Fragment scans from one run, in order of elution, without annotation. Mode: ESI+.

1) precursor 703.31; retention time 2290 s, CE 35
345.02 4
413.17 24
414.17 12
573.21 100
574.20 60
613.29 7
614.37 5

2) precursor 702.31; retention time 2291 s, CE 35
345.14 6
357.13 5
413.20 26
517.16 4
573.14 100
613.23 9

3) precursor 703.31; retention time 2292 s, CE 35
345.06 5
413.15 25
414.16 10
573.18 100
574.18 48
613.25 7

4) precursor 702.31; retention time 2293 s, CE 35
345.14 5
357.14 5
413.15 27
517.20 4
573.18 100
613.34 9

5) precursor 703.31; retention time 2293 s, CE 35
345.15 6
357.15 5
413.15 26
414.16 19
573.20 100
574.17 90
613.25 6
614.24 9

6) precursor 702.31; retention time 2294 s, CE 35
345.21 5
357.21 5
413.13 27
573.17 100
613.26 9

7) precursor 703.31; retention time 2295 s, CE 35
345.05 5
357.15 4
413.16 26
414.14 13
517.18 4
573.17 100
574.18 60
613.27 7
614.25 5

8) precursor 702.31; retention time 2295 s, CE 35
345.10 5
357.22 5
413.16 27
517.22 4
573.17 100
613.29 9

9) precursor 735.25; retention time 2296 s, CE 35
269.10 100
325.19 88
499.09 5
516.86 17
555.16 5
679.07 21

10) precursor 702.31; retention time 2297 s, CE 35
345.04 5
357.12 5
413.16 26
505.17 4
517.29 4
573.16 100
613.28 9

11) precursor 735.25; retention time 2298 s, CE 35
269.12 100
325.15 87
499.14 6
516.86 17
555.06 7
679.00 24

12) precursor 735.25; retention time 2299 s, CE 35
269.11 100
325.18 82
499.08 5
516.91 16
555.17 8
679.00 25

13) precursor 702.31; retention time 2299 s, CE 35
345.20 4
357.24 6
413.18 27
504.15 4
505.16 6
517.21 6
572.32 13
573.18 100
613.21 9

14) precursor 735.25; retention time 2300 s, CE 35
269.18 100
325.08 80
367.19 4
499.14 5
516.85 16
555.07 6
678.98 27

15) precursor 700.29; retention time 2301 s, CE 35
355.13 12
379.21 8
411.12 14
486.03 9
503.10 59
515.17 20
554.05 14
571.12 100
611.22 8
632.12 30

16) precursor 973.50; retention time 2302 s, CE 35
631.34 33
745.38 52
811.40 30
829.47 25
844.10 53
871.33 21
887.43 25
927.48 30
929.45 33
955.35 100

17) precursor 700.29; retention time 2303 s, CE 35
355.18 14
379.21 7
411.06 13
485.97 8
503.09 59
515.13 19
554.13 10
571.16 100
611.20 7
632.13 32

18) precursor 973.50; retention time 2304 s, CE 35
631.33 29
745.42 69
811.45 31
829.45 22
844.40 38
871.50 27
887.43 21
927.54 27
929.50 70
955.34 100

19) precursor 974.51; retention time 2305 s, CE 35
453.42 51
471.32 74
629.10 54
635.15 41
646.99 100
811.17 58
827.12 69
845.39 68
955.44 82
956.43 50

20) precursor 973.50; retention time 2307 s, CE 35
703.24 28
745.40 35
811.39 29
829.23 46
871.28 28
885.04 32
887.38 33
927.50 37
929.47 76
955.45 100

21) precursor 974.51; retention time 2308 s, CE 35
471.08 26
631.35 26
647.20 26
827.18 31
845.36 64
928.36 26
929.70 26
930.41 30
955.60 77
956.41 100

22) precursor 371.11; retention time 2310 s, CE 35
353.15 100

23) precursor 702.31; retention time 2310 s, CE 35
345.07 5
357.12 5
413.17 32
517.24 7
573.17 100
613.27 9

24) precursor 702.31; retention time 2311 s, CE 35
345.07 5
357.14 4
413.13 34
517.26 8
573.19 100
613.25 10

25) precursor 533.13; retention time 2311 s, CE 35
285.12 100

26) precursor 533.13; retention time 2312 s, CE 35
285.12 100

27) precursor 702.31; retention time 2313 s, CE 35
345.11 6
357.05 4
413.17 34
517.18 7
573.19 100
613.26 10

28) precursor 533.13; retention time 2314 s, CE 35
285.12 100

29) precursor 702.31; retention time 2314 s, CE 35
345.17 5
357.13 5
413.15 33
517.21 7
573.18 100
613.30 10

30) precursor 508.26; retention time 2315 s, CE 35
241.19 5
273.11 38
329.15 100
491.08 17

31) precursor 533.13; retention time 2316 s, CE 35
285.11 100

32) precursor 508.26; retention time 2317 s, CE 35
273.12 40
329.07 100
395.15 5
491.15 19

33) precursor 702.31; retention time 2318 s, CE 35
345.04 7
413.15 32
517.24 6
573.20 100
613.24 9

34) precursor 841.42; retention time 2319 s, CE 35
435.40 21
441.30 30
453.28 100
471.18 93
611.27 11
629.28 51
646.93 23
805.00 20
822.58 14
823.33 15

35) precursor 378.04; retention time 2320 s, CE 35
309.98 100

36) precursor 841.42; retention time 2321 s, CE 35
413.23 10
435.27 24
441.24 31
453.28 89
471.16 100
611.23 10
629.14 51
647.03 21
805.09 11
823.19 12

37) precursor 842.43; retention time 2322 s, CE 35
407.24 17
435.44 26
441.29 34
453.37 90
471.16 100
472.26 20
629.18 59
647.17 16
822.88 19
824.42 18

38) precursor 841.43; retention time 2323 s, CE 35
413.23 12
435.28 17
441.27 25
453.35 87
471.17 100
611.36 9
628.61 8
629.31 43
647.01 25
822.92 16

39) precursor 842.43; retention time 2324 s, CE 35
441.26 29
453.30 83
454.39 20
471.24 100
472.24 31
629.17 58
646.95 38
797.36 26
823.38 30
824.40 26

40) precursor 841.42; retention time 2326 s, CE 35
413.34 11
435.36 17
441.33 27
453.23 84
471.18 100
611.37 10
629.12 48
646.99 26
822.47 12
823.37 20

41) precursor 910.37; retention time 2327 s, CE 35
309.20 45
351.17 39
365.18 77
407.16 69
421.17 100
431.27 58
449.18 43
463.26 78
505.24 48
609.22 52

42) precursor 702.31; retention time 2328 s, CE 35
357.18 14
449.13 8
500.17 11
505.27 44
517.19 100
557.29 7
573.13 74
613.32 13
634.14 52
646.17 27

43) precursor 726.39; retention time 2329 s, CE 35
269.26 27
349.32 31
501.35 24
529.19 20
595.21 23
596.28 81
597.28 100
657.25 34
658.32 31
708.27 34

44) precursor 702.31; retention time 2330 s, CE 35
357.12 14
449.16 8
500.18 11
505.19 49
517.20 100
557.23 7
573.18 68
613.31 14
634.14 53
646.18 25

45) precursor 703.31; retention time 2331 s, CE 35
505.16 37
506.14 33
517.19 100
518.17 84
573.20 77
574.28 68
634.18 41
635.24 46
646.21 25
647.31 24

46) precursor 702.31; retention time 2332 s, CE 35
357.14 13
449.24 8
500.09 11
505.26 46
517.22 100
557.28 7
573.17 68
613.23 14
634.14 51
646.21 26

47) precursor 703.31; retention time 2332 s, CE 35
505.19 42
506.25 32
517.20 100
518.19 83
573.18 87
574.18 70
634.15 43
635.23 43
646.18 25
647.20 26

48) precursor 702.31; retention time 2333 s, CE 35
357.14 13
449.24 9
500.21 11
505.19 45
517.20 100
557.20 7
573.17 73
613.31 14
634.13 54
646.26 26

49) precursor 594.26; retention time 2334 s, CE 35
297.20 39
353.06 100
371.05 44
395.11 41
419.24 22
505.24 18
523.08 24
533.32 33
534.31 24
541.08 26

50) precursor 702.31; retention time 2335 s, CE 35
357.22 13
449.17 8
500.17 10
505.17 48
517.24 100
557.22 7
573.16 66
613.32 15
634.25 52
646.21 26

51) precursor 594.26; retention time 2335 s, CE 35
297.13 34
353.10 100
371.06 48
395.12 35
419.25 25
523.16 29
533.32 36
534.32 30
541.14 20
576.92 22

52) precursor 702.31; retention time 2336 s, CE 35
357.22 16
449.24 7
500.24 9
505.20 50
517.21 100
557.30 6
573.17 70
613.31 14
634.21 53
646.27 23

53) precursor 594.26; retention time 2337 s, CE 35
297.16 41
353.11 100
371.08 48
395.24 37
419.17 24
523.05 29
533.29 79
534.29 67
541.15 25
576.85 24

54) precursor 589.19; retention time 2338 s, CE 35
285.12 44
323.14 17
341.24 100
367.17 25
383.20 64
385.21 58
449.25 33
529.12 18
570.52 44
571.34 76

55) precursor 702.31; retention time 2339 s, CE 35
345.08 8
357.13 19
413.19 15
449.19 9
505.23 69
517.18 100
573.15 94
613.25 18
634.22 66
646.18 20

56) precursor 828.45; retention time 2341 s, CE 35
453.26 61
471.17 63
615.28 100
616.28 24
629.15 57
646.94 48
665.30 31
784.33 16
809.33 17
810.39 29

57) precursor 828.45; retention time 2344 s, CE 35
453.28 59
471.36 35
567.34 26
615.28 100
616.31 38
629.26 43
646.87 32
665.30 38
809.37 51
810.39 37

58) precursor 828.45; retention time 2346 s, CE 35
501.21 41
567.24 34
615.45 37
616.48 45
666.39 42
681.37 45
699.37 46
784.40 32
809.56 53
810.45 100

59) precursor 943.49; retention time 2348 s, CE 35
631.29 55
632.29 79
633.27 25
713.28 45
714.35 100
715.41 39
780.40 43
856.38 17
899.23 23
925.46 17

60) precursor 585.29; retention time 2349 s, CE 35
431.32 10
445.31 6
457.26 55
461.32 6
499.25 100
567.31 24

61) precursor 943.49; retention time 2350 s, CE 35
631.27 60
632.32 74
633.34 26
713.36 38
714.40 100
715.46 27
780.42 27
781.44 15
856.44 20
899.29 17

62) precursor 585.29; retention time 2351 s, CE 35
431.31 14
445.23 5
457.25 38
461.23 7
499.26 100
567.32 18

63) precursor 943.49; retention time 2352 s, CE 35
631.32 55
632.31 92
633.38 26
713.37 30
714.38 100
715.38 40
780.51 19
781.48 15
899.34 22
925.42 17

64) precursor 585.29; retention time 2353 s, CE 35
431.30 16
445.28 4
457.24 28
461.22 8
499.28 100
567.31 16

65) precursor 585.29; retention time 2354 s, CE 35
431.29 16
457.31 25
461.27 8
499.27 100
567.32 17

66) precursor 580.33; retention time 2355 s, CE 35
192.19 12
367.31 33
368.34 100
418.22 26
442.10 12
449.29 12
548.33 67
552.16 12
562.28 47
566.40 12

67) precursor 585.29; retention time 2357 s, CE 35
431.24 13
445.21 5
457.23 66
461.31 7
499.23 100
567.31 24

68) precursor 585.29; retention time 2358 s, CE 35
431.22 7
445.29 6
457.23 100
499.26 69
567.29 25

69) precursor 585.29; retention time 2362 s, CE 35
445.26 4
457.24 100
499.25 47
567.30 25

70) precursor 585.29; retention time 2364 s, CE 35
445.20 5
457.24 100
499.29 50
567.30 24

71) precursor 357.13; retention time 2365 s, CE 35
178.95 9
201.10 16
285.19 26
299.24 9
301.13 34
311.07 41
315.21 17
329.08 17
339.15 100
347.61 15

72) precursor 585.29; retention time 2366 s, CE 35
445.36 6
457.24 100
499.27 52
567.31 23

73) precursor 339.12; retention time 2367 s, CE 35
153.02 13
159.16 9
161.08 24
165.04 9
179.02 100
187.20 7
195.10 5
213.11 22
321.25 7

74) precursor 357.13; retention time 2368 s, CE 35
285.08 10
301.12 8
339.14 100

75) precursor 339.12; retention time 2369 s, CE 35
153.13 13
159.15 9
161.08 23
165.12 9
179.06 100
187.21 6
195.10 4
213.09 23
321.23 7

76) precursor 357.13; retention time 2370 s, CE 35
285.14 17
301.21 15
339.11 100

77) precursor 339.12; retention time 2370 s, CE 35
153.02 12
159.10 8
161.11 23
165.02 8
179.04 100
187.22 6
195.07 4
213.19 22
321.16 7

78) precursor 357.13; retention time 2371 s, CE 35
285.13 8
301.22 17
339.12 100

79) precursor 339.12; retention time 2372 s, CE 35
153.04 12
159.16 9
161.11 22
165.09 8
179.04 100
187.14 6
195.07 4
213.19 23
321.22 7

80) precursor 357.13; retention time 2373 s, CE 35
153.13 6
273.24 4
285.19 16
301.20 49
339.13 100

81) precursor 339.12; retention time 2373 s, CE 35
153.14 13
159.11 8
161.08 24
165.06 9
179.04 100
187.13 6
213.12 23
321.12 7

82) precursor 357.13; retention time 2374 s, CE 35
301.12 25
339.11 100

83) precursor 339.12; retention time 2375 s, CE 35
153.05 13
159.21 8
161.13 23
165.04 8
179.06 100
187.20 7
213.11 22
321.23 8

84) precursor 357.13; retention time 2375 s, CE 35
301.13 35
339.11 100

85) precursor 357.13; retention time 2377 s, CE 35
273.22 5
301.13 83
339.10 100

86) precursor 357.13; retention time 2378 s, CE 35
273.14 6
301.11 100
339.10 33

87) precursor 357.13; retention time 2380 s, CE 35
273.22 7
301.11 100
339.23 19

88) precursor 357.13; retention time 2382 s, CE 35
179.16 4
273.07 6
283.18 4
285.20 8
301.10 100
339.15 38

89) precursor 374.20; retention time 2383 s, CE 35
339.11 100
356.94 29

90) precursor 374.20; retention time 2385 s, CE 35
339.11 100
356.88 29

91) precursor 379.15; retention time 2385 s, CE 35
171.11 22
185.13 11
203.19 14
265.21 5
309.94 9
311.04 29
323.20 5
343.15 5
361.20 100

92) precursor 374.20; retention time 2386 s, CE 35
339.12 100
356.92 28

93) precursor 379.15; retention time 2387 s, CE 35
171.15 20
185.20 11
203.19 13
265.14 4
309.94 17
311.01 51
343.27 7
361.18 100

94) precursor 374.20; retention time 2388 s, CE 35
339.10 100
356.94 28

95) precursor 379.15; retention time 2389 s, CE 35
171.21 23
185.22 11
203.14 14
265.14 7
310.01 24
311.06 64
343.28 9
361.20 100

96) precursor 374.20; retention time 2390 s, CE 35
339.10 100
356.92 30

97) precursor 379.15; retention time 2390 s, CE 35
171.14 13
185.14 14
203.17 13
309.96 31
310.95 100
343.23 7
361.27 98

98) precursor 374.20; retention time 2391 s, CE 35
339.13 100
356.93 29

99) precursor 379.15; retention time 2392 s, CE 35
171.20 10
185.19 5
203.21 8
309.99 35
311.06 100
323.12 6
361.20 60

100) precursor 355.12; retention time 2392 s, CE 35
295.11 5
309.20 7
337.14 100

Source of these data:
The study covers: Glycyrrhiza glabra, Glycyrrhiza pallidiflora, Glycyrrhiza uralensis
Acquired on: LTQ-FT (Thermo Fisher Scientific)
Run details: tissue: leaf; organism: Glycyrrhiza glabra; isolate: KDRI2022_SE34_GG0001
Data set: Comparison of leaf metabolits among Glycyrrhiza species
